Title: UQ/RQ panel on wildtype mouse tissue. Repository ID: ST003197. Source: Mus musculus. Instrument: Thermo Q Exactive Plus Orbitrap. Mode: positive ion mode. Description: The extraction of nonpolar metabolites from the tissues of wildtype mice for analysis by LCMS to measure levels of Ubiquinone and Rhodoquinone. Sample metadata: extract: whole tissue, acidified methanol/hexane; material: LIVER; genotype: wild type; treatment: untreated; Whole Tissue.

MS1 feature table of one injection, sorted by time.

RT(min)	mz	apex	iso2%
5.86	639.412	2.0e4	-
5.86	623.508	1.7e4	-
5.86	674.496	1.7e4	-
5.86	985.697	1.6e4	-
5.86	840.663	1.6e4	-
5.87	698.434	2.3e4	-
5.87	957.707	1.5e4	-
5.89	972.795	1.6e4	-
5.90	930.677	2.3e4	-
5.90	649.435	2.0e4	-
5.91	783.573	2.6e4	-
5.92	610.623	2.6e4	-
5.92	716.551	1.9e4	-
5.92	787.605	1.8e4	-
5.92	861.663	1.6e4	-
5.94	850.717	1.9e4	-
5.95	949.688	1.9e4	-
5.95	792.565	1.6e4	-
5.96	843.714	2.0e4	-
5.96	849.702	2.0e4	-
5.96	844.746	1.9e4	-
5.96	772.650	1.8e4	-
5.97	902.728	3.2e4	-
5.97	839.665	2.8e4	-
5.97	858.670	2.0e4	-
5.99	645.446	2.8e4	-
5.99	771.628	2.6e4	-
5.99	899.750	2.4e4	-
5.99	649.444	2.3e4	-
5.99	801.590	2.1e4	-
5.99	635.462	1.9e4	-
5.99	879.741	1.8e4	-
5.99	959.693	1.6e4	-
6.00	767.532	1.7e4	-
6.00	904.674	1.7e4	-
6.01	859.683	2.0e4	-
6.01	665.583	1.6e4	-
6.01	745.561	1.6e4	-
6.02	940.749	3.3e4	-
6.02	903.650	2.9e4	-
6.02	713.434	2.4e4	-
6.02	853.729	2.1e4	-
6.02	810.562	2.0e4	-
6.02	864.659	1.9e4	-
6.02	757.573	1.9e4	-
6.02	795.566	1.7e4	-
6.02	793.565	1.7e4	-
6.03	809.566	1.9e4	-
6.03	961.704	1.6e4	-
6.04	613.610	3.5e4	-
6.04	813.607	3.3e4	-
6.04	621.437	3.1e4	-
6.04	951.685	3.1e4	-
6.04	783.570	2.9e4	-
6.04	799.569	2.9e4	-
6.04	679.481	2.8e4	-
6.04	949.682	2.8e4	-
6.04	955.720	2.7e4	-
6.04	787.600	2.2e4	-
6.04	649.437	2.2e4	-
6.04	842.704	2.1e4	-
6.04	856.651	2.1e4	-
6.04	600.469	2.0e4	-
6.04	675.506	1.8e4	-
6.06	929.687	3.5e4	-
6.06	745.552	1.8e4	-
6.07	948.823	2.7e4	-
6.07	930.679	1.9e4	-
6.08	732.555	2.0e4	-
6.08	791.548	1.8e4	-
6.09	932.674	2.4e4	-
6.10	737.547	2.7e4	-
6.10	744.564	2.2e4	-
6.10	672.535	2.1e4	-
6.10	614.487	1.9e4	-
6.11	666.609	3.9e4	-
6.11	946.721	2.0e4	-
6.11	672.518	1.9e4	-
6.11	733.543	1.6e4	-
6.12	879.648	2.9e4	-
6.13	638.597	2.0e4	-
6.13	642.607	1.7e4	-
6.14	688.528	2.1e4	-
6.14	723.503	1.6e4	-
6.14	974.820	1.5e4	-
6.15	929.673	2.8e4	-
6.15	813.593	2.5e4	-
6.15	752.510	2.3e4	-
6.15	683.429	2.2e4	-
6.15	809.579	2.0e4	-
6.15	793.567	1.8e4	-
6.15	959.703	1.7e4	-
6.15	853.602	1.6e4	-
6.15	656.501	1.5e4	-
6.16	636.593	3.0e4	-
6.16	750.524	1.7e4	-
6.18	670.631	2.4e4	-
6.19	710.515	1.6e4	-
6.19	746.558	1.5e4	-
6.21	694.636	2.9e4	-
6.22	730.562	1.7e4	-
6.22	825.595	1.6e4	-
6.23	654.607	3.0e4	-
6.23	811.576	2.7e4	-
6.23	703.418	1.9e4	-
6.23	767.534	1.9e4	-
6.23	797.564	1.8e4	-
6.23	833.594	1.6e4	-
6.24	669.436	3.1e4	-
6.24	855.632	2.8e4	-
6.24	801.596	2.6e4	-
6.24	626.582	2.2e4	-
6.24	967.709	2.1e4	-
6.24	793.579	2.0e4	-
6.24	888.683	1.9e4	-
6.24	859.669	1.7e4	-
6.24	795.580	1.5e4	-
6.25	726.457	3.9e4	-
6.25	857.660	3.7e4	-
6.25	647.471	3.6e4	-
6.25	863.656	3.3e4	-
6.25	947.714	3.3e4	-
6.25	727.453	2.9e4	-
6.25	636.588	2.9e4	-
6.25	995.741	2.8e4	-
6.25	880.620	2.3e4	-
6.25	827.602	2.1e4	-
6.25	835.595	2.1e4	93
6.25	781.567	2.0e4	-
6.25	842.702	1.9e4	-
6.25	843.717	1.9e4	-
6.25	614.481	1.7e4	-
6.25	796.543	1.6e4	-
6.25	731.566	1.5e4	-
6.26	810.549	1.8e4	-
6.26	623.508	1.6e4	-
6.27	649.518	3.1e4	-
6.27	675.504	2.0e4	-
6.27	745.555	1.9e4	-
6.27	729.422	1.8e4	-
6.27	650.537	1.8e4	-
6.27	674.495	1.8e4	-
6.27	973.738	1.7e4	-
6.27	626.397	1.6e4	-
6.27	703.400	1.6e4	-
6.29	871.577	1.6e4	-
6.30	664.629	2.8e4	-
6.30	902.716	2.2e4	-
6.30	985.696	2.0e4	-
6.30	765.518	1.7e4	-
6.30	747.533	1.5e4	-
6.31	750.654	2.6e4	-
6.31	786.600	1.7e4	-
6.32	781.546	1.7e4	-
6.34	940.739	3.4e4	-
6.34	787.589	2.5e4	-
6.34	788.607	2.0e4	-
6.34	687.446	1.9e4	-
6.34	757.586	1.5e4	-
6.35	677.470	2.3e4	-
6.37	785.585	3.1e4	-
6.37	961.704	2.1e4	-
6.37	676.443	1.9e4	-
6.37	858.682	1.5e4	-
6.37	802.589	1.5e4	-
6.38	900.788	2.8e4	-
6.38	783.571	2.4e4	-
6.38	602.521	1.9e4	-
6.38	774.568	1.7e4	-
6.39	650.431	2.8e4	-
6.39	769.566	1.6e4	-
6.39	925.238	1.5e4	-
6.41	855.741	2.0e4	-
6.41	675.495	1.7e4	-
6.42	677.475	2.1e4	-
6.42	624.599	2.0e4	-
6.42	797.552	1.7e4	-
6.43	941.729	3.4e4	-
6.43	951.698	2.9e4	-
6.43	840.683	2.0e4	-
6.43	835.587	1.9e4	-
6.43	639.417	1.9e4	-
6.43	963.710	1.8e4	-
6.43	630.483	1.7e4	-
6.44	785.580	3.6e4	-
6.44	927.700	3.3e4	-
6.44	842.685	2.7e4	-
6.44	649.444	2.4e4	-
6.44	949.684	2.3e4	-
6.44	926.702	2.2e4	-
6.44	942.715	2.1e4	-
6.44	809.581	2.0e4	-
6.44	723.506	2.0e4	-
6.44	855.614	1.9e4	-
6.44	843.703	1.8e4	-
6.44	643.439	1.7e4	-
6.44	827.604	1.7e4	-
6.44	825.719	1.6e4	-
6.44	693.471	1.5e4	-
6.45	669.427	2.8e4	-
